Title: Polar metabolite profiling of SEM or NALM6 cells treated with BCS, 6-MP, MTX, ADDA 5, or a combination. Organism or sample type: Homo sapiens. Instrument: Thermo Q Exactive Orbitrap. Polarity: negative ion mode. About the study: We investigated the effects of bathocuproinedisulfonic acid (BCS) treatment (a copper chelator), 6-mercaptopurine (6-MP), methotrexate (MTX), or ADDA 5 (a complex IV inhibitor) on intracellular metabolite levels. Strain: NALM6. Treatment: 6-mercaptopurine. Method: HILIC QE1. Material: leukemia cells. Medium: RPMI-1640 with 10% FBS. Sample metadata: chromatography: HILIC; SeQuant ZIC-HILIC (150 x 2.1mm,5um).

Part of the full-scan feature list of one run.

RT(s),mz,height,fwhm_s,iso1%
232,261.668,2.0e6,6,-
232,171.015,8.0e6,6,-
232,228.979,7.9e6,3,-
232,277.995,7.5e6,3,13
232,175.010,7.3e6,8,-
232,135.986,7.1e6,6,-
232,212.984,7.1e6,8,-
232,185.969,6.3e6,8,-
232,277.975,6.3e6,3,-
232,154.981,6.2e6,5,-
232,189.992,6.0e6,8,-
232,228.997,5.2e6,3,-
232,155.976,5.2e6,8,-
232,234.970,5.0e6,3,-
232,134.007,4.9e6,8,-
232,278.984,4.6e6,3,-
232,225.997,4.3e6,3,-
232,492.933,4.2e6,3,-
232,139.985,4.1e6,5,-
232,173.007,3.9e6,8,-
232,126.968,3.8e6,8,-
232,164.989,3.8e6,8,-
232,338.957,3.7e6,3,-
232,260.969,3.6e6,3,-
232,202.987,3.5e6,8,-
232,398.957,3.4e6,3,-
232,236.969,3.3e6,3,-
232,188.984,3.3e6,8,-
232,212.018,3.2e6,8,-
232,126.986,3.2e6,8,-
232,277.944,2.9e6,3,-
232,208.974,2.8e6,8,-
232,256.975,2.6e6,3,-
232,395.173,2.4e6,5,-
232,335.017,2.4e6,3,-
232,192.979,2.3e6,8,-
232,226.010,2.1e6,3,-
232,220.974,1.9e6,7,-
232,413.084,1.8e6,3,-
232,460.961,1.7e6,3,-
